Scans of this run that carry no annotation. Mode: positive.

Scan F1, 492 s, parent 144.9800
	(62.929,21)
	(103.956,14)
	(121.966,100)

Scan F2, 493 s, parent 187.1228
	(88.022,7)
	(122.964,7)
	(139.150,1)
	(145.980,1)
	(187.123,100)

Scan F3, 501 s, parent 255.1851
	(88.872,4)
	(178.227,4)
	(255.186,100)

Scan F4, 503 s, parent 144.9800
	(62.929,18)
	(103.956,12)
	(121.966,100)
	(144.982,4)

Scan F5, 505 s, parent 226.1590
	(67.954,3)
	(72.911,3)
	(90.977,24)
	(97.101,3)
	(184.889,4)
	(226.159,100)

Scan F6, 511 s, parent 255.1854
	(95.978,3)
	(96.108,4)
	(110.870,4)
	(149.149,3)
	(255.186,100)

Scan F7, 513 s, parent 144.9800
	(62.929,19)
	(103.956,12)
	(121.966,100)

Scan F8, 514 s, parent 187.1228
	(52.032,1)
	(65.048,1)
	(88.022,6)
	(122.964,5)
	(124.131,1)
	(145.980,1)
	(159.103,1)
	(172.099,1)
	(187.122,100)

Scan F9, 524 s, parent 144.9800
	(62.929,24)
	(103.955,14)
	(121.966,100)

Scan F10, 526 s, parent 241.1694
	(240.153,4)
	(240.175,21)
	(241.147,4)
	(241.170,100)
	(241.227,2)

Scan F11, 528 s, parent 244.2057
	(52.077,3)
	(112.116,4)
	(142.018,5)
	(188.143,6)
	(244.208,100)

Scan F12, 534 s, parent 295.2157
	(87.977,32)
	(118.099,6)
	(171.217,7)
	(213.889,9)
	(231.900,35)
	(295.216,100)

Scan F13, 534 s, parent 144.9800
	(62.929,22)
	(103.955,12)
	(121.966,100)

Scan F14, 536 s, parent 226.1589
	(69.070,3)
	(90.976,9)
	(149.811,2)
	(164.809,2)
	(184.889,9)
	(205.893,2)
	(226.159,100)

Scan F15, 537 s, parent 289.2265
	(176.905,6)
	(177.184,7)
	(230.189,7)
	(239.291,6)
	(289.227,100)

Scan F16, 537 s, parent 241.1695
	(61.893,1)
	(241.169,100)

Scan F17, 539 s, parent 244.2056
	(53.947,3)
	(244.207,100)

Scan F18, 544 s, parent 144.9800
	(62.929,20)
	(103.955,13)
	(121.966,100)
	(144.982,4)

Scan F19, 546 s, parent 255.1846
	(232.996,3)
	(255.185,100)

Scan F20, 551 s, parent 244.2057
	(82.031,5)
	(90.984,5)
	(93.113,6)
	(244.208,100)

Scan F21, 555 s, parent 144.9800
	(62.929,20)
	(103.955,14)
	(121.966,100)

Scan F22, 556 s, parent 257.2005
	(66.957,2)
	(80.085,3)
	(142.996,3)
	(195.943,3)
	(257.201,100)

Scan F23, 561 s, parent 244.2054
	(115.963,5)
	(134.989,5)
	(244.208,100)

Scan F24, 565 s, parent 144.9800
	(62.929,20)
	(103.955,12)
	(121.966,100)
	(144.982,4)

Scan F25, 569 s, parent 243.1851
	(118.071,4)
	(154.853,4)
	(243.185,100)

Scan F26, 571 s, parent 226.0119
	(109.021,100)

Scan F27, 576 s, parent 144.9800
	(62.929,18)
	(103.955,12)
	(120.965,4)
	(121.966,100)
	(144.982,4)

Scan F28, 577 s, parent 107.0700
	(87.202,9)
	(91.054,12)
	(107.073,100)

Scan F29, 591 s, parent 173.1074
	(74.097,4)
	(118.968,7)
	(164.172,4)
	(173.107,100)

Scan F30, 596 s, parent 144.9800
	(62.929,19)
	(103.956,13)
	(121.966,100)
	(144.982,5)

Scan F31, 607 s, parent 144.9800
	(62.929,17)
	(103.955,13)
	(121.966,100)

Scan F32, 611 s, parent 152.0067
	(53.053,5)
	(68.026,6)
	(68.050,5)
	(88.004,100)
	(89.002,23)
	(97.010,50)
	(98.007,11)
	(100.014,26)
	(111.020,10)
	(115.964,26)
	(133.975,7)

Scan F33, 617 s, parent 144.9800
	(62.929,20)
	(103.955,17)
	(121.966,100)
	(144.982,5)

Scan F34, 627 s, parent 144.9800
	(62.929,20)
	(103.956,13)
	(121.966,100)

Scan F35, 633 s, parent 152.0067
	(67.032,12)
	(88.004,100)
	(90.909,11)
	(97.010,56)
	(98.007,14)
	(111.020,19)
	(115.964,24)
	(116.972,12)
	(138.979,16)

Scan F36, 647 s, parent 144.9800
	(62.929,19)
	(103.955,12)
	(121.966,100)

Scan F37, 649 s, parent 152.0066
	(88.004,100)
	(97.010,25)
	(100.014,18)
	(111.020,13)
	(138.075,11)

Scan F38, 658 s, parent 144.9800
	(62.929,19)
	(103.955,15)
	(121.966,100)

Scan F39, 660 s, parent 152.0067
	(54.936,8)
	(58.969,9)
	(88.004,100)
	(89.002,12)
	(97.009,61)
	(110.035,10)
	(111.020,14)
	(115.964,23)
	(133.974,11)
	(138.979,11)

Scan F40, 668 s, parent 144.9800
	(62.929,17)
	(103.956,11)
	(121.966,100)

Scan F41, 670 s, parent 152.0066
	(54.900,11)
	(88.004,100)
	(89.002,13)
	(96.045,15)
	(97.010,18)
	(123.930,13)
	(144.047,16)

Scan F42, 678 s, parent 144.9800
	(62.929,22)
	(103.955,12)
	(121.966,100)

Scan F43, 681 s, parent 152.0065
	(56.946,6)
	(62.007,6)
	(74.914,7)
	(88.004,100)
	(97.009,43)
	(100.013,14)
	(110.072,9)
	(111.020,8)
	(115.964,16)

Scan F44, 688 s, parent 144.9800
	(62.929,20)
	(103.956,16)
	(121.966,100)

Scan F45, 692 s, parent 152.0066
	(54.028,6)
	(88.004,100)
	(89.002,9)
	(89.965,8)
	(97.010,49)
	(111.021,9)
	(115.964,11)
	(133.974,14)
	(143.889,8)

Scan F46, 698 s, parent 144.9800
	(62.929,20)
	(103.956,16)
	(121.966,100)

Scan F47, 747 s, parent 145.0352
	(84.960,12)
	(97.007,9)
	(121.966,14)
	(122.019,100)

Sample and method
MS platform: Q Exactive
Method: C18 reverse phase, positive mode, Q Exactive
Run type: blank
Title: CMI - SEED - Cecum Metabolomics
